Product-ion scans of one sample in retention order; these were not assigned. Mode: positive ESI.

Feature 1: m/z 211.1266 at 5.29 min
+++ (> 33 %): 70.0313 / 98.0308 / 114.0650 / 138.1041 / 154.0513 / 211.1270
++ (8–33 %): 72.0107 / 86.0666 / 92.9897 / 112.0014 / 126.0535 / 153.0443 / 155.0550 / 155.1312 / 183.1291 / 194.0987
+ (≤ 8 %): 110.0307 / 166.0982

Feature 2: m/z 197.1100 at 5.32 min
+++ (> 33 %): 70.0316 / 98.0311 / 124.0858 / 154.0508 / 169.1115 / 197.1107
++ (8–33 %): 71.0346 / 72.0494 / 100.0465 / 153.0432
+ (≤ 8 %): 112.0002 / 113.0410 / 130.9756 / 141.1163 / 152.0824 / 155.0535

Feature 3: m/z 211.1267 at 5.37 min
+++ (> 33 %): 70.0317 / 98.0310 / 138.1032 / 154.0509 / 211.1272
++ (8–33 %): 72.0110 / 86.0661 / 114.0638 / 127.0593 / 130.9757 / 155.0579 / 155.1326 / 183.1281
+ (≤ 8 %): 147.0675 / 150.0421 / 153.0484 / 194.0988 / 209.1083

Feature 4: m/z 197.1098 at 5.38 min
+++ (> 33 %): 70.0323 / 98.0306 / 124.0858 / 154.0514 / 197.1105
++ (8–33 %): 72.0477 / 100.0465 / 126.0538 / 141.1155 / 153.0437 / 169.1124 / 195.0927
+ (≤ 8 %): 101.0483 / 125.0508 / 142.1172 / 155.0527

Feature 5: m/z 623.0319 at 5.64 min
+++ (> 33 %): 477.9848 / 540.0040 / 558.0146 / 623.0323
++ (8–33 %): 331.9431 / 351.9516 / 393.9631 / 413.9704 / 415.9666 / 455.9823 / 475.9892 / 541.0059
+ (≤ 8 %): 289.9317 / 290.9158 / 329.9500 / 395.9588 / 457.9792 / 478.9849

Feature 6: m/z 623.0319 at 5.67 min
+++ (> 33 %): 477.9852 / 540.0035 / 558.0146 / 623.0311
++ (8–33 %): 289.9315 / 331.9440 / 351.9515 / 393.9632 / 413.9706 / 415.9662 / 455.9823 / 475.9897 / 541.0062
+ (≤ 8 %): 291.9267 / 353.9469 / 373.9559 / 395.9600 / 457.9770

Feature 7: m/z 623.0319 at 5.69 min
+++ (> 33 %): 477.9856 / 540.0040 / 558.0153 / 623.0313
++ (8–33 %): 331.9439 / 351.9516 / 393.9637 / 413.9695 / 415.9666 / 455.9821 / 475.9901 / 541.0057
+ (≤ 8 %): 269.9235 / 289.9308 / 290.9160 / 353.9485 / 457.9793 / 478.9842

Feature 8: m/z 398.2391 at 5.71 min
+++ (> 33 %): 398.2379
+ (≤ 8 %): 86.0329

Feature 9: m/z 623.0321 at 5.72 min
+++ (> 33 %): 477.9856 / 540.0040 / 623.0322
++ (8–33 %): 331.9443 / 351.9523 / 393.9634 / 413.9704 / 415.9667 / 455.9833 / 475.9898 / 541.0070 / 558.0153
+ (≤ 8 %): 289.9303 / 329.9480 / 353.9471 / 373.9559 / 395.9594 / 457.9799

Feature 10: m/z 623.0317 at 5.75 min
+++ (> 33 %): 477.9856 / 540.0038 / 558.0150 / 623.0318
++ (8–33 %): 331.9435 / 351.9518 / 393.9638 / 413.9722 / 415.9665 / 455.9830 / 475.9892 / 541.0078
+ (≤ 8 %): 125.9660 / 287.9376 / 289.9315 / 353.9469 / 373.9575 / 457.9791

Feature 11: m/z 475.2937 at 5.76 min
+++ (> 33 %): 251.0327 / 307.0984 / 363.1628
++ (8–33 %): 252.0332 / 308.1027 / 364.1653
+ (≤ 8 %): 394.3233 / 419.2287 / 420.2301

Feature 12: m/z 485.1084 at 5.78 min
+++ (> 33 %): 485.1103
++ (8–33 %): 299.0486

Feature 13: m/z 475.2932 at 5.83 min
+++ (> 33 %): 251.0322 / 307.0983 / 363.1636
++ (8–33 %): 252.0354 / 308.1015 / 364.1664
+ (≤ 8 %): 70.0322 / 147.0918 / 174.9942 / 253.0396 / 269.0460 / 270.0442 / 309.1036 / 325.1067 / 365.1655 / 381.1731 / 419.2360 / 420.2397

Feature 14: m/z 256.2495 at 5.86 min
+++ (> 33 %): 256.2494
++ (8–33 %): 88.0457 / 102.0619
+ (≤ 8 %): 72.0467 / 74.0288 / 97.0722 / 116.0796 / 130.0975 / 131.9816 / 148.9883 / 158.1321 / 186.1643

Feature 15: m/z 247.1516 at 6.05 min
+++ (> 33 %): 124.0611
++ (8–33 %): 98.0329 / 120.0542 / 125.0623 / 148.0633 / 154.0531 / 189.0956
+ (≤ 8 %): 83.0299 / 103.0238 / 107.0293 / 153.0443 / 165.0930 / 172.0896

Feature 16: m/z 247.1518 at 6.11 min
+++ (> 33 %): 124.0612
++ (8–33 %): 107.0308 / 120.0539 / 125.0616 / 148.0640 / 154.0508
+ (≤ 8 %): 83.0290 / 98.0199 / 125.0436 / 165.0928

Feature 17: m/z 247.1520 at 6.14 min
+++ (> 33 %): 124.0613
++ (8–33 %): 120.0554 / 125.0663 / 148.0645 / 154.0518 / 172.0907
+ (≤ 8 %): 83.0288 / 98.0294 / 107.0310 / 153.0433 / 206.1221

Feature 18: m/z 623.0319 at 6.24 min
+++ (> 33 %): 477.9857 / 540.0041 / 558.0159 / 623.0318
++ (8–33 %): 331.9443 / 351.9514 / 393.9641 / 413.9715 / 415.9659 / 455.9833 / 475.9893 / 541.0067
+ (≤ 8 %): 125.9655 / 287.9366 / 289.9309 / 333.9388 / 353.9472 / 457.9795

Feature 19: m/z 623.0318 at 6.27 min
+++ (> 33 %): 477.9854 / 540.0036 / 623.0316
++ (8–33 %): 331.9435 / 351.9508 / 393.9641 / 413.9723 / 415.9676 / 455.9819 / 475.9892 / 541.0065 / 558.0153
+ (≤ 8 %): 289.9308 / 290.9156 / 353.9474 / 373.9580 / 395.9595 / 457.9799

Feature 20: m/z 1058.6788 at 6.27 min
+++ (> 33 %): 1058.6792
+ (≤ 8 %): 1058.5559

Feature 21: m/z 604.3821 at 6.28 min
+++ (> 33 %): 602.3641 / 604.3826
++ (8–33 %): 309.2650
+ (≤ 8 %): 492.2617 / 546.3174 / 548.3227 / 602.4312

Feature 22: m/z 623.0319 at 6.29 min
+++ (> 33 %): 477.9852 / 540.0038 / 623.0319
++ (8–33 %): 331.9442 / 393.9641 / 413.9701 / 415.9662 / 455.9832 / 475.9893 / 541.0064 / 558.0154
+ (≤ 8 %): 269.9236 / 287.9348 / 289.9315 / 290.9173 / 351.9507 / 457.9795 / 478.9807

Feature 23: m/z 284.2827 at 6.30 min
+++ (> 33 %): 284.2823
++ (8–33 %): 102.0631
+ (≤ 8 %): 83.0555 / 88.0453 / 135.0929 / 144.1137 / 149.1135 / 172.1485

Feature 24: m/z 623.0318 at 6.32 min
+++ (> 33 %): 477.9851 / 540.0036 / 558.0151 / 623.0309
++ (8–33 %): 289.9310 / 331.9451 / 351.9519 / 393.9635 / 413.9699 / 415.9655 / 455.9836 / 475.9901 / 541.0069
+ (≤ 8 %): 125.9660 / 269.9235 / 353.9480 / 373.9561 / 457.9802

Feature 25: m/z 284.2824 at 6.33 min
+++ (> 33 %): 284.2824
++ (8–33 %): 102.0630
+ (≤ 8 %): 81.0389 / 83.0569 / 88.0440 / 116.0822 / 130.0942 / 172.1525

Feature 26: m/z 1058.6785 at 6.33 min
+++ (> 33 %): 1058.6798
+ (≤ 8 %): 707.4313

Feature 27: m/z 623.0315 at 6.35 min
+++ (> 33 %): 477.9860 / 540.0040 / 623.0312
++ (8–33 %): 331.9446 / 393.9636 / 413.9706 / 415.9665 / 455.9828 / 475.9905 / 541.0066 / 558.0142
+ (≤ 8 %): 287.9352 / 289.9305 / 290.9151 / 291.9285 / 351.9517 / 353.9501 / 457.9795

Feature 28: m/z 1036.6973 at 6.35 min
+++ (> 33 %): 227.1592 / 342.1941 / 455.2821 / 685.4515 / 1036.6971
++ (8–33 %): 352.2403 / 370.2502 / 456.2841 / 459.2762 / 465.3285 / 483.3398 / 568.3691 / 582.4099 / 596.4268 / 667.4389 / 686.4548 / 923.6138 / 1018.6859

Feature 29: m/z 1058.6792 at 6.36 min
+++ (> 33 %): 1058.6787

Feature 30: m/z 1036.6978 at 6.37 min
+++ (> 33 %): 342.1925 / 455.2823 / 685.4497 / 686.4523 / 1036.6986
++ (8–33 %): 86.0661 / 227.1601 / 229.1024 / 352.2404 / 370.2524 / 456.2853 / 465.3276 / 483.3411 / 578.4167 / 582.4132 / 596.4249 / 709.5120 / 923.6139

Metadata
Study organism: Skin microbe isolates
MS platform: impact HD
Sample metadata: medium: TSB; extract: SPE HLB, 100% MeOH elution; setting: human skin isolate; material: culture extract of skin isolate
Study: Human Skin Microbiome Isolates
